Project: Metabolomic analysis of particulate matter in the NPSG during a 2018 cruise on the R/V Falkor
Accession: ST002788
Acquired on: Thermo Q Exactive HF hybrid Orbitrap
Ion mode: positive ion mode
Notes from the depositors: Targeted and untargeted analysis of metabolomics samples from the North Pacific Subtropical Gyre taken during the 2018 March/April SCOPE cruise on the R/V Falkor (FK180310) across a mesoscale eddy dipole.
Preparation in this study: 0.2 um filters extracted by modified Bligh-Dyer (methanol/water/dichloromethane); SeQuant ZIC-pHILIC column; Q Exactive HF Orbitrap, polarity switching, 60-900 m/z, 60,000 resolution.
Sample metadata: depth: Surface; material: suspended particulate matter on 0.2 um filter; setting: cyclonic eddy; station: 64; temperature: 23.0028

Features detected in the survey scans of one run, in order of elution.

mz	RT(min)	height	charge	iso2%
311.548	9.25	2.0e5	-	-
312.547	9.25	2.0e5	-	-
364.552	9.25	1.6e5	-	-
392.051	9.25	1.6e5	-	-
712.569	9.25	1.6e5	-	-
870.080	9.25	1.6e5	-	-
452.045	9.25	1.3e5	-	-
443.058	9.25	1.3e5	-	-
471.557	9.25	1.3e5	-	-
553.559	9.25	1.2e5	-	-
310.550	9.25	1.2e5	-	-
473.554	9.25	1.2e5	-	-
90.092	9.25	1.2e5	-	-
230.047	9.25	1.0e5	-	-
711.570	9.25	9.4e4	-	-
204.123	9.25	9.2e4	-	-
470.558	9.25	8.9e4	-	-
498.057	9.25	8.0e4	-	-
474.552	9.25	7.5e4	-	-
821.070	9.25	7.4e4	-	-
314.544	9.25	7.2e4	-	-
716.564	9.25	7.1e4	-	-
161.063	9.25	6.3e4	-	-
869.080	9.25	6.1e4	-	-
872.574	9.25	6.1e4	-	-
873.572	9.25	6.0e4	-	-
524.560	9.25	5.4e4	-	-
286.045	9.25	4.0e4	-	-
227.299	9.25	3.6e4	-	-
606.561	9.25	3.3e4	-	-
201.123	9.27	2.7e5	-	-
557.053	9.27	1.6e5	1	17
184.145	9.27	1.5e5	-	-
421.549	9.27	1.4e5	-	-
232.044	9.27	1.2e5	-	-
416.557	9.27	1.2e5	-	-
140.107	9.27	1.1e5	-	-
819.072	9.27	7.2e4	-	-
525.559	9.27	6.6e4	-	-
123.064	9.27	6.2e4	-	-
740.567	9.27	5.3e4	-	-
368.546	9.27	5.1e4	-	-
415.558	9.27	4.8e4	-	-
725.049	9.27	4.1e4	-	-
507.045	9.27	3.7e4	-	-
345.003	9.29	2.8e5	-	-
722.016	9.29	2.8e5	-	-
113.108	9.29	2.7e5	-	-
97.077	9.29	2.5e5	-	-
99.092	9.29	2.2e5	-	-
341.009	9.29	2.0e5	-	-
144.113	9.29	1.5e5	-	-
181.999	9.29	1.4e5	-	-
110.060	9.29	1.4e5	-	-
131.118	9.29	1.4e5	-	-
724.013	9.29	1.3e5	-	-
140.082	9.29	1.2e5	-	-
138.103	9.29	1.2e5	-	-
290.003	9.29	1.1e5	-	-
504.012	9.29	1.1e5	-	-
134.118	9.29	1.0e5	-	-
555.535	9.29	9.6e4	-	-
172.144	9.29	8.7e4	-	-
502.016	9.29	8.0e4	-	-
556.534	9.29	7.9e4	-	-
155.029	9.29	7.4e4	-	-
554.536	9.29	6.8e4	-	-
874.571	9.29	6.5e4	1	58
654.072	9.29	5.7e4	-	-
170.129	9.29	5.5e4	-	-
84.056	9.29	4.5e4	-	-
141.102	9.29	4.4e4	-	-
141.067	9.29	4.2e4	-	-
309.552	9.29	4.0e4	-	-
164.128	9.30	3.0e5	-	-
126.103	9.30	2.9e5	-	-
109.076	9.30	2.6e5	-	-
713.568	9.30	2.1e5	1	65
151.087	9.30	1.6e5	-	-
114.103	9.30	1.5e5	-	-
449.048	9.30	1.3e5	-	-
552.560	9.30	1.3e5	-	-
112.087	9.30	1.3e5	-	-
79.022	9.30	1.1e5	-	-
170.140	9.30	1.0e5	-	-
88.087	9.30	1.0e5	-	-
555.556	9.30	6.9e4	1	-
446.552	9.30	3.3e4	-	-
95.044	9.32	2.2e5	-	-
128.118	9.32	2.2e5	-	-
337.051	9.32	2.1e5	-	-
366.549	9.32	1.9e5	-	-
313.546	9.32	1.4e5	-	-
114.559	9.32	1.0e5	-	-
121.076	9.32	1.0e5	-	-
394.048	9.32	1.0e5	-	-
139.098	9.32	9.3e4	-	-
180.105	9.32	7.5e4	-	-
127.098	9.32	5.6e4	-	-
168.954	9.32	5.5e4	-	-
527.556	9.32	4.8e4	-	-
717.561	9.32	4.5e4	-	-
602.068	9.32	3.5e4	-	-
172.991	9.33	2.6e5	-	-
86.072	9.33	1.8e5	-	-
187.108	9.33	1.1e5	-	-
710.570	9.33	5.8e4	-	-
526.557	9.33	5.3e4	-	-
578.562	9.33	4.8e4	-	-
73.532	9.33	4.7e4	-	-
185.981	9.33	3.0e4	-	-
117.114	9.35	2.8e5	-	-
153.090	9.35	1.9e5	-	-
82.538	9.35	1.3e5	-	-
156.978	9.35	1.3e5	-	-
367.547	9.35	9.6e4	-	-
153.984	9.35	8.6e4	-	-
103.051	9.35	7.3e4	-	-
184.968	9.35	4.7e4	-	-
71.061	9.35	4.2e4	-	-
176.992	9.35	3.9e4	-	-
607.560	9.35	3.5e4	-	-
94.547	9.37	9.7e4	-	-
367.094	9.37	6.6e4	-	-
741.565	9.37	4.7e4	-	-
722.052	9.37	4.6e4	-	-
111.040	9.38	1.0e5	-	-
550.562	9.38	6.1e4	-	-
122.547	9.38	5.5e4	-	-
219.960	9.38	4.0e4	-	-
133.968	9.38	3.6e4	-	-
182.970	9.38	3.4e4	-	-
145.108	9.38	3.2e4	-	-
723.052	9.40	1.8e5	-	-
472.556	9.40	1.5e5	-	-
94.546	9.40	1.4e5	-	-
101.071	9.40	1.2e5	-	-
422.548	9.40	5.6e4	-	-
445.554	9.40	3.2e4	-	-
739.568	9.41	3.9e4	-	-
709.572	9.41	3.3e4	-	-
551.561	9.43	9.5e4	-	-
76.027	9.43	6.9e4	-	-
601.069	9.43	5.4e4	-	-
100.087	9.43	5.4e4	-	-
170.010	9.43	5.2e4	-	-
254.148	9.43	3.9e4	-	-
200.008	9.45	1.7e5	-	-
166.957	9.45	1.2e5	-	-
121.089	9.45	5.7e4	-	-
118.123	9.45	3.2e4	-	-
223.064	9.45	3.1e4	-	-
174.988	9.48	7.0e4	-	-
104.082	9.49	1.3e5	-	-
172.007	9.49	4.6e4	-	-
209.981	9.51	3.8e4	-	-
93.022	9.51	3.6e4	-	-
186.971	9.51	3.2e4	-	-
198.004	9.53	2.1e5	-	-
181.069	9.53	2.1e5	-	-
716.025	9.53	1.5e5	-	-
209.987	9.53	1.3e5	-	-
207.984	9.53	9.5e4	-	-
205.986	9.53	8.1e4	-	-
183.984	9.53	7.9e4	-	-
158.981	9.54	1.8e5	-	-
195.010	9.54	1.3e5	-	-
164.960	9.54	1.2e5	-	-
180.073	9.54	3.6e4	-	-
600.020	9.54	3.0e4	-	-
287.932	9.57	6.2e4	-	-
171.994	9.57	4.0e4	-	-
115.958	9.59	2.2e5	-	-
162.076	9.59	1.7e5	-	-
174.995	9.59	1.2e5	-	-
168.961	9.59	1.1e5	-	-
722.016	9.59	8.9e4	-	-
289.929	9.59	8.4e4	-	-
170.958	9.59	8.4e4	-	-
117.955	9.59	7.5e4	-	-
352.160	9.59	7.2e4	-	-
160.018	9.59	3.8e4	-	-
555.535	9.59	3.7e4	-	-
396.009	9.59	3.5e4	-	-
347.145	9.60	2.5e5	1	-
183.034	9.60	1.4e5	-	-
161.014	9.60	1.3e5	-	-
343.006	9.60	1.1e5	-	-
181.986	9.60	6.3e4	-	-
145.001	9.60	3.5e4	-	-
177.055	9.60	3.3e4	-	-
720.019	9.62	1.5e5	-	-
345.003	9.62	8.6e4	-	-
714.029	9.62	8.6e4	-	-
316.056	9.62	4.0e4	-	-
291.926	9.63	5.1e4	-	-
192.087	9.63	4.1e4	-	-
159.017	9.66	2.6e5	-	-
213.099	9.66	1.4e5	-	-
120.066	9.66	1.2e5	-	-
122.547	9.66	3.4e4	-	-
198.965	9.68	1.7e5	-	-
294.885	9.68	8.7e4	-	-
117.991	9.68	5.0e4	-	-
132.066	9.68	4.3e4	-	-
202.960	9.68	3.4e4	-	-
200.962	9.70	1.3e5	-	-
311.817	9.70	8.8e4	-	-
217.894	9.70	8.7e4	-	-
157.939	9.70	7.8e4	-	-
215.897	9.70	7.1e4	-	-
292.888	9.70	6.9e4	-	-
296.882	9.70	6.7e4	-	-
186.028	9.70	6.1e4	-	-
159.936	9.70	5.8e4	-	-
195.069	9.70	3.3e4	-	-
190.108	9.71	2.8e5	-	-
130.086	9.71	2.0e5	-	-
220.118	9.71	1.2e5	-	-
210.076	9.71	7.6e4	-	-
99.980	9.71	7.1e4	-	-
292.785	9.71	5.4e4	-	-
275.853	9.71	5.1e4	-	-
158.081	9.71	4.8e4	-	-
129.066	9.71	4.7e4	-	-
159.077	9.71	4.5e4	-	-
148.043	9.71	4.4e4	-	-
234.097	9.71	3.8e4	-	-
97.040	9.71	3.4e4	-	-
226.144	9.71	3.0e4	-	-
171.065	9.73	1.4e5	-	-
111.044	9.73	1.4e5	-	-
203.092	9.73	7.0e4	-	-
198.997	9.73	6.5e4	-	-
214.107	9.73	5.0e4	-	-
127.087	9.73	3.5e4	-	-
180.999	9.74	4.5e4	-	-
156.077	9.76	2.4e5	-	-
204.910	9.76	1.0e5	-	-
275.124	9.76	5.8e4	-	-
206.908	9.76	5.6e4	-	-
165.114	9.76	4.4e4	-	-
253.180	9.76	4.2e4	-	-
175.112	9.76	4.0e4	-	-
337.205	9.76	3.7e4	-	-
251.164	9.76	3.1e4	-	-
243.159	9.76	3.1e4	-	-
250.129	9.77	1.0e5	-	-
264.117	9.77	4.7e4	-	-
75.100	9.77	4.5e4	-	-
198.149	9.77	3.9e4	-	-
325.201	9.77	3.5e4	-	-
110.072	9.79	1.8e5	-	-
138.938	9.79	5.9e4	-	-
172.133	9.79	3.2e4	-	-
188.092	9.80	5.1e4	-	-
250.111	9.80	4.8e4	-	-
225.123	9.80	3.5e4	-	-
286.165	9.80	3.3e4	-	-
132.102	9.82	2.0e5	-	-
63.064	9.82	1.7e5	-	-
169.986	9.82	5.3e4	-	-
146.093	9.84	1.7e5	-	-
192.069	9.84	6.4e4	-	-
118.035	9.84	5.6e4	-	-
140.004	9.84	5.2e4	-	-
244.118	9.84	4.5e4	-	-
272.186	9.84	4.3e4	-	-
136.076	9.84	4.1e4	-	-
335.190	9.84	4.0e4	-	-
236.149	9.84	3.8e4	-	-
170.118	9.85	1.3e5	-	-
70.066	9.85	1.1e5	-	-
122.072	9.85	5.3e4	-	-
135.048	9.87	2.2e5	-	-
101.071	9.87	1.9e5	-	-
103.087	9.87	1.3e5	-	-
140.082	9.87	7.4e4	-	-
131.082	9.87	7.2e4	-	-
139.972	9.87	7.0e4	-	-
140.047	9.87	4.4e4	-	-
88.040	9.87	4.0e4	-	-
152.082	9.87	3.9e4	-	-
187.945	9.87	3.8e4	-	-
139.087	9.87	3.6e4	-	-
86.072	9.87	3.6e4	-	-
275.149	9.87	3.5e4	-	-
153.102	9.87	3.5e4	-	-
318.155	9.87	3.2e4	-	-
217.107	9.88	1.1e5	-	-
376.233	9.88	8.9e4	-	-
106.087	9.90	9.2e4	-	-
364.197	9.90	6.5e4	-	-
124.076	9.91	1.9e5	-	-
225.207	9.91	5.4e4	-	-
96.045	9.91	3.8e4	-	-
188.942	9.91	3.3e4	-	-
113.060	9.93	2.2e5	-	-
318.191	9.93	1.7e5	-	-
105.070	9.93	1.0e5	-	-
153.074	9.93	5.9e4	-	-
257.102	9.93	5.0e4	-	-
244.191	9.93	4.2e4	-	-
313.001	9.93	4.0e4	-	-
278.160	9.95	2.1e5	-	-
155.070	9.95	1.6e5	-	-
218.139	9.95	1.1e5	-	-
187.097	9.95	9.0e4	-	-
306.155	9.95	7.3e4	-	-
178.123	9.95	5.6e4	-	-
313.164	9.95	5.4e4	-	-
188.128	9.96	1.3e5	-	-
181.086	9.96	1.1e5	-	-
171.076	9.96	9.7e4	-	-
167.154	9.96	7.0e4	-	-
218.103	9.96	6.6e4	-	-
209.154	9.96	5.5e4	-	-
102.055	9.96	5.4e4	-	-
285.132	9.96	5.4e4	-	-
191.107	9.96	4.5e4	-	-
214.144	9.96	4.5e4	-	-
191.040	9.96	4.5e4	-	-
148.074	9.96	4.3e4	-	-
272.149	9.96	4.1e4	-	-
139.123	9.98	1.8e5	-	-
266.160	9.98	5.0e4	-	-
136.022	9.98	3.7e4	-	-
165.071	9.99	1.2e5	-	-
313.052	9.99	1.2e5	-	-
332.083	9.99	9.6e4	-	-
332.170	9.99	4.5e4	-	-
101.060	10.01	2.0e5	-	-
306.191	10.01	1.6e5	-	-
123.117	10.01	1.5e5	-	-
85.029	10.01	1.4e5	-	-
169.058	10.01	1.3e5	-	-
146.081	10.01	1.2e5	-	-
308.170	10.01	1.2e5	-	-
184.170	10.01	8.4e4	-	-
121.065	10.01	7.7e4	-	-
352.197	10.01	7.5e4	-	-
269.087	10.01	7.3e4	-	-
366.212	10.01	7.0e4	-	-
310.186	10.01	6.5e4	-	-
299.149	10.01	6.4e4	-	-
280.176	10.01	6.3e4	-	-
436.255	10.01	6.1e4	-	-
160.097	10.01	5.8e4	-	-
147.117	10.01	5.0e4	-	-
422.239	10.01	5.0e4	-	-
374.217	10.01	4.8e4	-	-
357.190	10.01	4.6e4	-	-
96.089	10.01	4.5e4	-	-
378.249	10.01	4.2e4	-	-
353.030	10.01	4.2e4	-	-
84.056	10.01	3.9e4	-	-
360.238	10.01	3.8e4	-	-
141.001	10.01	3.7e4	-	-
310.310	10.01	3.3e4	-	-
320.207	10.02	1.5e5	-	-
202.108	10.02	1.2e5	-	-
131.118	10.02	1.2e5	-	-
378.212	10.02	1.2e5	-	-
145.050	10.02	1.1e5	-	-
392.228	10.02	1.1e5	-	-
149.096	10.02	8.4e4	-	-
332.207	10.02	7.6e4	-	-
290.196	10.02	7.5e4	-	-
98.097	10.02	6.4e4	-	-
334.222	10.02	6.4e4	-	-
273.133	10.02	6.2e4	-	-
329.158	10.02	6.2e4	-	-
368.228	10.02	5.9e4	-	-
292.139	10.02	5.9e4	-	-
408.259	10.02	5.6e4	-	-
177.091	10.02	5.6e4	-	-
350.181	10.02	5.4e4	-	-
172.097	10.02	4.9e4	-	-
287.149	10.02	4.7e4	-	-
267.121	10.02	4.6e4	-	-
410.239	10.02	4.3e4	-	-
311.148	10.02	4.1e4	-	-
228.131	10.02	4.0e4	-	-
172.133	10.02	3.7e4	-	-
336.202	10.04	2.5e5	-	-
248.149	10.04	1.7e5	-	-
202.180	10.04	1.7e5	-	-
165.091	10.04	1.6e5	-	-
362.217	10.04	1.5e5	-	-
304.175	10.04	1.4e5	-	-
357.099	10.04	1.2e5	-	-
350.217	10.04	1.1e5	-	-
264.144	10.04	1.0e5	-	-
288.180	10.04	1.0e5	-	-
212.128	10.04	8.6e4	-	-
244.155	10.04	7.4e4	-	-
225.148	10.04	5.7e4	-	-
331.049	10.04	5.4e4	-	-
418.244	10.04	4.9e4	-	-
327.180	10.04	4.7e4	-	-
